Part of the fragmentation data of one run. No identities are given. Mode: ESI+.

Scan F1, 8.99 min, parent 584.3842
584.3820 999
581.4073 87
558.0179 76
581.3663 66
261.1475 48
582.4102 39
167.1048 30
251.1710 22
177.1170 21
295.1936 21
467.3497 20
181.0838 20
199.1365 20
315.1596 20
507.2878 20

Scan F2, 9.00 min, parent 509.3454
509.3477 999
507.3284 310
507.3592 274
506.3568 156
133.1013 86
237.1126 65
173.1343 63
181.0842 58
123.1153 56
123.0784 56
201.1605 53
207.1369 52

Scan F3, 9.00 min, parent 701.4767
701.4775 999
699.4796 136
699.4346 124
401.2304 79
698.4729 67
181.0822 36
415.2042 35
519.3247 32
309.1678 30
698.4297 29
239.1339 27
149.0920 27

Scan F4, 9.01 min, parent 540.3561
540.3570 999
355.0686 78
225.0441 69
537.3470 57
538.3412 36
299.0596 35
285.0145 28
109.1020 27
223.0627 27
153.0919 26
237.1116 25
95.0867 23
538.4111 23
309.2787 23
266.9973 23
371.1050 23
193.0868 22
538.5131 22

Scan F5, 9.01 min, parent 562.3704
562.3691 999
559.4157 331
282.2791 316
560.1331 308
559.1315 278
310.3131 277
560.4255 103
299.3048 87
261.1478 70
327.3398 57
311.3185 55
321.2473 48
309.3296 40
281.2948 40
559.5183 35
137.0984 31
235.1260 30
283.2855 29

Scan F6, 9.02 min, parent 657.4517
657.4537 999
655.4308 120
361.1966 61
654.4398 50
227.1274 30
333.1707 27
109.0629 26
279.1222 23
415.2260 23
191.1083 22
211.0946 22
150.1048 21
245.1439 21
243.1329 20
655.3439 20
259.1726 20
347.2148 20
654.4027 20

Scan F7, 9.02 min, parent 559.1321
559.1312 999
557.3783 133
261.1479 110
411.3618 87
521.3157 57
299.0608 51
226.9507 50
347.2559 50
95.0851 48
357.0750 47
227.1211 45
373.2361 41

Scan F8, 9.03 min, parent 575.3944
575.3917 999
573.3748 249
540.3544 62
335.2186 61
261.1485 60
275.1592 56
540.8559 53
541.2867 52
163.0752 43
572.3752 41
81.0686 37
267.1211 37
459.3053 36
505.3581 36
220.0980 35
237.1087 34

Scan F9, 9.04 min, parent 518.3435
518.3436 999
515.3873 333
516.3907 85
515.3229 67
193.1231 43
209.0814 41
405.2560 39
516.3299 36
249.1440 35
195.1055 34
375.2582 33

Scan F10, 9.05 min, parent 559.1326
559.1291 999
261.1462 230
557.3451 145
557.3831 125
139.0730 78
347.2553 73
313.2757 59
151.0750 55
411.3618 54
321.2312 53
167.1057 51
149.0972 50
223.0918 49
501.3438 46

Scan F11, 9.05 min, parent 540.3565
540.3538 999
537.3801 233
299.0644 112
282.2800 96
538.3781 96
538.3361 78
355.0674 69
209.1204 65
267.0030 64
283.2605 58
179.1098 54
356.0751 54
64.9790 50
421.2981 50
89.0608 48
285.0120 48
149.0433 47
223.0646 47

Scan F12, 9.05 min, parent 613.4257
613.4255 999
317.1721 265
611.4010 108
427.3597 71
610.4211 34
283.2647 31
318.1766 31
428.3621 26
610.3688 24
284.2685 24
425.3398 24
161.1282 22
319.2232 21
123.0410 21
191.1035 20
123.1195 19
341.1508 18
409.3438 18

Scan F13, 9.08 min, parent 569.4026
569.4020 999
283.2811 104
282.2796 93
310.3169 86
567.3824 76
311.3132 64
566.6201 57
566.3767 49
567.6343 38
155.1100 33
327.3389 30
107.0865 29
125.0950 29
158.9648 27
137.1335 26
567.2619 24
181.0839 24
167.1066 24

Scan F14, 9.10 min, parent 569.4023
569.4024 999
282.2773 157
283.2834 141
566.6246 130
310.3075 118
311.3139 108
567.3980 76
567.3563 76
328.3391 50
567.6281 43
281.3002 40
167.0722 35
566.4131 35
207.1055 34
153.0956 32
105.0710 32
119.0850 31
123.0454 31

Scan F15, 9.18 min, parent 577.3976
575.3934 999
577.4026 888
545.3410 114
123.0430 72
521.3488 70
181.0811 68
275.1642 66
295.1506 58
574.3771 58
313.2710 54
161.0951 50
519.3599 47

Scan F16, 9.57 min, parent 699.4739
699.4767 999
697.4540 147
401.2281 144
311.2972 68
696.4107 59
399.2187 57
696.4792 52
184.8899 47
124.0458 43
227.1288 42
633.1664 42

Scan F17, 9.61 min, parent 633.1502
633.1495 999
631.4545 74
357.0663 64
631.4221 60
373.0973 38
311.2987 37
356.0655 29
355.0689 28
629.4362 28
630.4488 26
285.0199 21
300.0634 20
333.2090 20
225.0613 20
360.0289 19
224.0626 18
299.0674 18

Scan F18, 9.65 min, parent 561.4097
282.2793 999
310.3115 642
263.1628 424
561.4055 333
321.2411 158
559.3807 137
559.4296 130
559.5179 117
311.3152 117
281.2914 114
309.3312 110
184.8889 98
299.3092 95
327.3354 92
264.1661 91
209.0826 90
193.0845 59
449.3306 53

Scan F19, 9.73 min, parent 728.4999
728.4939 999
726.4977 82
685.4282 71
724.9673 64
233.0744 54
125.0963 44

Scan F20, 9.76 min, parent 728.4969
728.4992 999
685.4384 60
725.4927 51
726.4935 49

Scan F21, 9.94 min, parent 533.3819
533.3794 999
282.2814 79
531.3799 48
80.9476 31
184.8883 30
185.8876 26
346.7896 20
237.1115 18
177.0916 17
495.2943 17
119.0847 17

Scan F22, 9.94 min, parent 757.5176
757.5170 999
755.5079 80
284.8145 64
533.3911 64
184.8894 43
755.4412 39
344.7668 36

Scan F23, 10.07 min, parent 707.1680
707.1679 999
705.4879 78
357.0676 44
301.0647 34
299.0650 33
223.0660 33
361.0259 33
342.7787 31
167.0593 28
703.4906 26
197.0757 24
315.1994 23
447.7202 23
359.0302 22
363.2105 22

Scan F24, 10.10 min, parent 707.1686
707.1677 999
355.0703 47
705.4952 41
357.0697 39
356.0745 36
299.0591 29
149.0452 23
705.4447 18
242.8518 16
223.0643 16
284.8108 15
287.0078 15
184.8859 14
361.0229 13
301.0597 13
343.0142 12
703.5057 12
225.0478 12

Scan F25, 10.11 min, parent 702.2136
355.0678 999
356.0702 397
299.0593 383
223.0656 352
359.0295 346
285.0091 260
357.0659 258
371.1026 238
341.0174 181
429.0896 181
430.0906 165
372.0996 135
149.0445 135
699.4647 131
360.0278 125
266.9999 124
281.0538 111
225.0417 109

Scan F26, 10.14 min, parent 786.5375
786.5365 999
284.8127 71
184.0722 67
783.5372 33
344.7843 24
216.9236 23
80.9488 21
297.1392 20

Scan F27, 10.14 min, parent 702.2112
355.0721 999
299.0604 428
356.0748 359
225.0471 263
429.0886 252
281.0520 246
223.0638 233
285.0075 218
371.1049 212
357.0691 210
373.0971 187
359.0319 179
699.4510 167
342.0248 153
372.1013 145
343.0146 142
700.4735 136
360.0340 128

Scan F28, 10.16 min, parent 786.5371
786.5394 999
184.0743 29
253.1058 26
284.8168 26
251.1246 24
184.8898 22
504.6762 19
233.0840 18
448.3477 17

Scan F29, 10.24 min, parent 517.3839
233.1149 999
517.3812 681
515.4392 225
515.3910 175
234.1187 77
123.0453 61
235.1302 61
90.9750 59
185.8897 56
237.1127 54
351.2078 52

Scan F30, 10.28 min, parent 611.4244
611.4207 999
283.2642 141
284.8120 105
184.8892 84
80.9493 80
181.0826 76
309.1355 66
123.0402 66
211.0953 58
107.9657 55
355.0836 53
82.9443 51

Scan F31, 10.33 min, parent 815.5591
815.5573 999
184.0720 38
197.0806 36
343.7700 34
344.7698 30
813.5870 30
411.3689 29
151.0757 29
237.1140 28

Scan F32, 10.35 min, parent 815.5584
815.5576 999
284.8191 40
813.5922 31
447.2912 28
531.2845 21

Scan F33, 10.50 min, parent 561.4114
561.4111 999
282.2802 214
559.4009 122
559.5181 110
309.3261 67
123.0422 55
310.3076 50
107.9671 46
184.8918 46
559.1240 41
275.1264 35
223.0951 32

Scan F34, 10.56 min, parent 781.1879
781.1846 999
357.0695 76
299.0658 50
355.0674 45
356.0675 42
361.0210 42
285.0107 36
223.0623 30
225.0592 26
286.0074 24
300.0636 22
359.0274 20
226.0482 19
269.0026 18
298.0807 18
301.0595 17
224.0667 17
207.0337 17

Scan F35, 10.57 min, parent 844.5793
844.5803 999
784.1810 40
783.1866 34
511.2409 25
342.7724 23
117.0903 20

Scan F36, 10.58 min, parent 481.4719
282.2799 999
226.2157 770
299.3077 154
281.2964 148
310.3126 145
237.1102 140
227.2177 136
243.2416 106
198.1885 98
283.2825 96
309.3276 73
181.0826 59
184.8863 58
140.0785 57
351.1802 55

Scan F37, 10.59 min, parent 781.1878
781.1869 999
355.0744 105
357.0687 74
356.0723 58
358.0656 38
299.0598 38
285.0117 35
431.0793 29
359.0311 25
372.1047 25
373.0960 25
429.0841 24
371.0986 24
341.0243 22
300.0662 21
361.0283 20
266.9999 20
301.0565 20

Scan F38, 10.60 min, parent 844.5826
844.5782 999
783.1785 37
142.9391 33
342.7741 22
841.5817 22
137.0590 18

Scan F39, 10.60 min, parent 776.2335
355.0692 999
356.0720 444
371.1023 354
299.0636 286
359.0300 264
223.0646 257
357.0677 241
429.0899 215
297.0833 190
372.1042 179
341.0197 147
373.0926 143
285.0125 136
225.0455 122
281.0506 119
301.0610 115
445.1218 108
360.0257 90

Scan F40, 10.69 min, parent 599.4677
411.3636 999
412.3651 331
317.1722 207
81.0694 38
413.3664 38
318.1721 36
123.0430 30
277.1076 29
209.0807 27
597.4892 27
147.1167 26
163.1513 26
369.1888 25
237.1146 24
597.2982 22
224.0933 21
195.0984 21

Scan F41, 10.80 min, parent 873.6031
873.6002 999
284.8149 28

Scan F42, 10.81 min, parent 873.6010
873.5997 999
284.8107 26

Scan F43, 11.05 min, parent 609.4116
609.4106 999
209.0746 73
607.4180 71
283.1105 63
107.9675 52
607.3518 49
237.1045 48
267.1330 46
181.0774 45
280.2677 43
277.1406 39

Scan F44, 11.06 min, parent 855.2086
855.2054 999
355.0723 250
357.0685 242
356.0703 218
299.0617 140
223.0651 127
429.0957 96
372.1018 96
359.0254 93
300.0614 88
360.0280 84
341.0177 73
285.0136 72
373.0931 71
430.0887 68
371.0961 64
267.0008 63
361.0293 62

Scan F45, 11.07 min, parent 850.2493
355.0702 999
371.1003 326
356.0705 305
223.0637 279
429.0907 244
299.0623 237
341.0177 186
285.0111 176
359.0323 167
357.0683 150
281.0537 125
360.0279 116
430.0872 110
372.1053 99
297.0843 87
225.0456 85
373.0962 65
445.1194 65

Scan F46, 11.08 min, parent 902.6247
902.6237 999
190.9003 49
737.4981 30

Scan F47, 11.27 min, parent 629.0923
629.0919 999
317.1764 62
137.0551 37
183.0632 32
627.5356 31
627.2952 29
190.9066 29
269.1370 24
225.0392 23
295.1157 21
319.1888 21
181.0844 20
253.0986 19
123.0393 19
209.0824 18

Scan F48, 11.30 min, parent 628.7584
628.7574 999
123.0422 48
625.3790 37
181.0827 36
237.1134 32
625.3068 31
626.4005 30
283.1170 28
339.1426 28
323.1411 24
239.0890 21
132.9868 21
195.1008 20
140.0701 18
295.1243 18
585.5338 17
385.1839 16
467.3129 16

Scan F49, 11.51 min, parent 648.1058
648.1036 999
181.0824 38
645.4960 38
237.1087 34
123.0406 31
233.0414 28
345.1566 24
646.4828 24
235.0936 22
645.3066 21
353.1948 21
621.4139 20
253.1049 19
387.1980 19
137.1354 19
267.1229 18

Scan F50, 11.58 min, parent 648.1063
648.1044 999
313.2020 19
645.5085 18
277.1385 17
181.0845 17
380.2522 17
645.5529 15
646.5164 13
209.0761 12
644.5659 12
268.1279 12

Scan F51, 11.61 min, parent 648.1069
648.1061 999
123.0414 32
409.2644 19
82.9456 17
197.0830 13
216.9252 12
117.0919 11
237.1104 11
371.2028 10

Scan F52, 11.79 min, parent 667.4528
667.4536 999
123.0413 38
237.1135 33
311.2995 30
665.5786 29
158.9632 29
181.0876 25
271.0973 24
397.1827 24
137.0584 22
312.2969 22
648.4423 22
183.0605 22
253.1036 21
209.0765 21
664.4511 21
301.1067 21
226.9499 20

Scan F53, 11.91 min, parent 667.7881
667.7866 999
311.2951 26
440.2061 24
181.0842 22
496.2715 21
209.0756 20
665.5649 19
664.4590 19
495.2652 18
497.2639 18
226.9517 17
123.0444 15
608.3983 15
197.0797 14
249.1084 13
107.9663 12
237.1076 11
251.1231 11

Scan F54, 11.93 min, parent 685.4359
685.4354 999

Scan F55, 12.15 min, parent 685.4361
685.4352 999
683.4236 38
559.5128 31
255.1187 25
181.0832 21
683.5313 17
683.3080 15
668.1351 15
123.0413 14
351.2175 14
158.9616 13
337.1255 13

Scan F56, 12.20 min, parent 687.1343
687.1326 999
685.4362 606
283.1165 20
685.3126 17
437.2717 13
295.1503 12

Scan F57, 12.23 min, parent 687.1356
687.1358 999
685.4372 695
295.1478 20
226.9515 19
216.9222 16
685.2996 15
685.3394 15
158.9622 15
197.0827 15

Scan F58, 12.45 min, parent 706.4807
706.4825 999
158.9651 58
123.0413 57
226.9481 55
686.8030 41
184.8900 38
237.1070 35
195.1022 30
703.3743 29
329.1523 27
437.2019 27
663.3566 27
205.0815 25
703.4766 25

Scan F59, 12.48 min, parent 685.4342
685.4396 999
683.4382 93
683.6375 63
209.0788 63
123.0429 58
158.9653 58
226.9497 56
311.1441 52
237.1090 51
255.1217 48
216.9184 40
137.0550 40
181.0911 34
191.0286 32
243.9432 29

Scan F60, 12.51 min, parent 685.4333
685.4351 999
165.0505 47
123.0441 45
226.9547 35
209.0775 33
367.1764 33
683.6360 33
683.4380 32
124.0517 29
243.9469 28
249.1469 28

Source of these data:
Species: Homo sapiens
Instrument: maXis
Study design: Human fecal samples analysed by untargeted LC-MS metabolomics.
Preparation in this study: C18 reversed-phase UPLC coupled to Bruker Daltonics maXis Impact QTOF mass spectrometer.
Sample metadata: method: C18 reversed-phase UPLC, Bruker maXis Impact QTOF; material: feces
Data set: ONR - Human- QTOF
MassIVE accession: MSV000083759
